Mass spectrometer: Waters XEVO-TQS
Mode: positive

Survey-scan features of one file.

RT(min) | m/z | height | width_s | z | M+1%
0.59 | 117.671 | 2.7e6 | 47 | - | -
0.59 | 113.893 | 2.5e6 | 12 | - | -
0.59 | 129.327 | 2.2e6 | 14 | - | -
0.66 | 219.042 | 5.2e6 | 31 | - | -
0.66 | 295.625 | 3.1e6 | 20 | - | -
0.66 | 102.494 | 3.0e6 | 8 | - | -
0.66 | 158.464 | 2.6e6 | 22 | - | -
0.70 | 196.886 | 2.6e6 | 27 | - | -
0.70 | 85.971 | 2.6e6 | 27 | - | -
0.70 | 113.701 | 2.3e6 | 16 | - | -
0.70 | 195.093 | 2.3e6 | 24 | - | -
0.70 | 176.587 | 2.2e6 | 18 | - | -
0.70 | 177.547 | 2.1e6 | 14 | - | -
0.73 | 117.095 | 3.7e6 | 75 | - | -
0.73 | 83.730 | 3.1e6 | 33 | - | -
0.73 | 162.883 | 3.0e6 | 20 | - | -
0.73 | 234.474 | 2.4e6 | 14 | - | -
0.73 | 129.135 | 2.3e6 | 18 | - | -
0.73 | 189.330 | 2.1e6 | 27 | - | -
0.73 | 285.252 | 1.7e6 | 12 | - | -
0.76 | 118.312 | 3.3e6 | 27 | - | -
0.76 | 127.918 | 2.8e6 | 18 | - | -
0.76 | 121.514 | 2.4e6 | 31 | - | -
0.76 | 117.159 | 2.3e6 | 10 | - | -
0.76 | 115.878 | 2.2e6 | 14 | - | -
0.76 | 161.730 | 2.2e6 | 12 | - | -
0.80 | 149.755 | 3.9e6 | 20 | - | -
0.80 | 114.213 | 2.1e6 | 12 | - | -
0.80 | 123.691 | 1.8e6 | 16 | - | -
0.83 | 129.199 | 3.0e6 | 33 | - | -
0.83 | 220.707 | 2.7e6 | 22 | - | -
0.83 | 224.549 | 2.6e6 | 20 | - | -
0.83 | 157.824 | 2.5e6 | 27 | - | -
0.83 | 122.282 | 2.5e6 | 18 | - | -
0.83 | 177.675 | 2.0e6 | 20 | - | -
0.87 | 84.306 | 3.6e6 | 69 | - | -
0.87 | 158.144 | 3.0e6 | 43 | - | -
0.87 | 117.351 | 2.8e6 | 20 | - | -
0.87 | 218.850 | 2.5e6 | 16 | - | -
0.90 | 127.021 | 3.8e6 | 67 | - | -
0.90 | 219.170 | 3.4e6 | 31 | - | -
0.90 | 128.942 | 2.2e6 | 18 | - | -
0.93 | 86.227 | 2.5e6 | 14 | - | -
0.93 | 174.217 | 2.3e6 | 31 | - | -
0.97 | 99.612 | 8.7e7 | 6 | - | -
0.97 | 100.445 | 8.0e7 | 6 | - | -
0.97 | 101.021 | 1.1e7 | 12 | - | -
0.97 | 101.149 | 1.1e7 | 12 | - | -
0.97 | 100.957 | 1.0e7 | 14 | - | -
0.97 | 101.213 | 1.0e7 | 8 | - | -
0.97 | 100.765 | 7.7e6 | 10 | - | -
0.97 | 218.978 | 3.3e6 | 31 | - | -
0.97 | 179.148 | 2.5e6 | 18 | - | -
1.00 | 235.115 | 2.9e6 | 16 | - | -
1.00 | 116.070 | 2.8e6 | 16 | - | -
1.04 | 219.234 | 3.3e6 | 63 | - | -
1.04 | 218.914 | 3.3e6 | 33 | - | -
1.04 | 158.208 | 3.1e6 | 29 | - | -
1.04 | 117.287 | 3.0e6 | 22 | - | -
1.04 | 86.035 | 2.7e6 | 18 | - | -
1.04 | 127.341 | 2.6e6 | 16 | - | -
1.07 | 116.903 | 4.2e6 | 24 | - | -
1.07 | 197.014 | 3.4e6 | 59 | - | -
1.07 | 157.888 | 3.3e6 | 45 | - | -
1.07 | 159.105 | 3.3e6 | 53 | - | -
1.07 | 116.967 | 3.2e6 | 37 | - | -
1.07 | 116.775 | 3.0e6 | 43 | - | -
1.07 | 220.771 | 3.0e6 | 47 | - | -
1.07 | 188.946 | 2.8e6 | 29 | - | -
1.07 | 128.750 | 2.8e6 | 27 | - | -
1.07 | 112.868 | 2.5e6 | 20 | - | -
1.07 | 85.203 | 2.3e6 | 39 | - | -
1.10 | 198.999 | 3.8e6 | 33 | - | -
1.10 | 129.711 | 3.5e6 | 49 | - | -
1.10 | 170.695 | 3.5e6 | 33 | - | -
1.10 | 118.440 | 2.8e6 | 18 | - | -
1.10 | 101.533 | 2.4e6 | 22 | - | -
1.17 | 158.912 | 3.8e6 | 22 | - | -
1.17 | 117.736 | 3.8e6 | 39 | - | -
1.17 | 143.351 | 3.6e6 | 18 | - | -
1.17 | 142.711 | 3.4e6 | 57 | - | -
1.17 | 84.946 | 3.4e6 | 37 | - | -
1.17 | 280.834 | 2.7e6 | 8 | - | -
1.17 | 199.191 | 2.7e6 | 41 | - | -
1.17 | 127.085 | 2.7e6 | 24 | - | -
1.17 | 123.819 | 2.5e6 | 8 | - | -
1.21 | 221.091 | 4.1e6 | 24 | - | -
1.21 | 198.807 | 3.6e6 | 33 | - | -
1.21 | 284.804 | 3.0e6 | 27 | - | -
1.21 | 221.219 | 3.0e6 | 24 | - | -
1.21 | 117.031 | 2.9e6 | 53 | - | -
1.21 | 199.448 | 2.8e6 | 18 | - | -
1.21 | 124.075 | 2.8e6 | 10 | - | -
1.21 | 177.547 | 2.4e6 | 18 | - | -
1.24 | 223.845 | 5.7e6 | 33 | - | -
1.24 | 293.320 | 5.5e6 | 31 | - | -
1.24 | 285.060 | 4.7e6 | 18 | - | -
1.24 | 171.400 | 4.1e6 | 47 | - | -
1.24 | 128.430 | 3.9e6 | 29 | - | -
1.24 | 167.173 | 3.8e6 | 24 | - | -
